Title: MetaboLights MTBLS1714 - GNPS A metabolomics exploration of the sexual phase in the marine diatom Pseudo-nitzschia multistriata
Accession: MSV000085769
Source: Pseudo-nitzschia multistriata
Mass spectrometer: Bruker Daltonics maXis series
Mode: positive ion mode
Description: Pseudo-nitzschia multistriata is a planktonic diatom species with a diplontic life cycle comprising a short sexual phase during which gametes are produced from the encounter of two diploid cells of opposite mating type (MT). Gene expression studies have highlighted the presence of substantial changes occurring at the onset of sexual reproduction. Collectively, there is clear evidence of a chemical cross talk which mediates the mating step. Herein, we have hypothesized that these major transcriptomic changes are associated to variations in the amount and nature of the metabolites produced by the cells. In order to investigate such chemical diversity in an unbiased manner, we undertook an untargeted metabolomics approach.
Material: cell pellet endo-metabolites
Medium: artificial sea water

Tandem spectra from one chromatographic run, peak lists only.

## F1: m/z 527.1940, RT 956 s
89.0603: 5, 133.0860: 5, 471.1304: 33, 472.1336: 5,
527.1939: 100

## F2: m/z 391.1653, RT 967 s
335.1026: 23, 391.1647: 100

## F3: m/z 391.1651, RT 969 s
279.0407: 3, 335.1023: 24, 336.1067: 2, 391.1653: 100

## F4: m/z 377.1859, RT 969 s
309.1230: 30, 310.1265: 4, 321.1236: 4, 377.1855: 100

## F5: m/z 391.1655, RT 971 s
279.0409: 3, 335.1027: 21, 336.1066: 3, 389.2660: 3,
391.1654: 100

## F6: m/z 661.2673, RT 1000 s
565.2123: 2, 661.2672: 100

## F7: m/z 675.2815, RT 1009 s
109.1012: 5, 335.0665: 3, 391.1636: 2, 591.2250: 2,
603.1865: 17, 604.1920: 7, 619.2172: 3, 675.2812: 100

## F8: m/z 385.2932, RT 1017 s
385.2565: 11, 385.2930: 100

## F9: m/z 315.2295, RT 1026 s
315.1631: 27, 315.2293: 100

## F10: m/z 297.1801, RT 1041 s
83.0857: 18, 109.1012: 19, 297.1801: 100

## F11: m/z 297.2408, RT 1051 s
109.1011: 9, 123.1166: 5, 297.2406: 100

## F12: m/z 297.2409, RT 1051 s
95.0858: 3, 109.1017: 5, 297.2411: 100

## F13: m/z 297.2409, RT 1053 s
109.1016: 3, 297.2411: 100

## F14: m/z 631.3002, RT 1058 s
361.1534: 4, 531.2119: 9, 559.2062: 8, 561.2130: 7,
631.3003: 100

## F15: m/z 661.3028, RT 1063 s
181.0263: 3, 184.0735: 1, 263.0810: 1, 455.1364: 2,
561.2144: 3, 562.2185: 1, 605.2405: 3, 606.2448: 1,
659.2877: 7, 661.3032: 100

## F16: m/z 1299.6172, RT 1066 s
455.1363: 32, 456.1403: 6, 605.2406: 25, 606.2453: 7,
661.3036: 100, 662.3069: 35, 663.3101: 7

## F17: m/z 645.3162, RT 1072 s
347.1965: 6, 386.3061: 5, 573.2206: 4, 645.3155: 100

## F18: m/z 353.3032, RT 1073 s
353.3025: 100

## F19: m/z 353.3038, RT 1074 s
353.3038: 100

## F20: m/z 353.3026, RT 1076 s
353.3034: 100

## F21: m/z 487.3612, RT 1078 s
277.1413: 100, 278.1448: 14, 361.1989: 6, 443.2771: 9,
459.2720: 12, 487.3602: 85

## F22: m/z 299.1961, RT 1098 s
220.2151: 5, 272.2938: 6, 299.1967: 100

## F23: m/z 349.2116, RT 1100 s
123.0421: 5, 309.2769: 7, 349.2117: 100

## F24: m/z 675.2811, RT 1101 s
109.1014: 2, 349.2112: 25, 350.2153: 6, 673.3018: 10,
675.2812: 100

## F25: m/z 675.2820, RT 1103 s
349.2119: 29, 350.2143: 5, 673.3029: 7, 675.2822: 100

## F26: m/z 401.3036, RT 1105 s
399.3091: 35, 401.3034: 100

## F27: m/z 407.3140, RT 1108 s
291.2312: 3, 405.3349: 12, 407.3137: 100

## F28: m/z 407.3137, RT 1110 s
405.3342: 16, 407.3132: 100

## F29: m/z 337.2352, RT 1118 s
337.2354: 100, 337.2716: 66

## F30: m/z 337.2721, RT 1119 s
319.1943: 2, 337.2720: 100
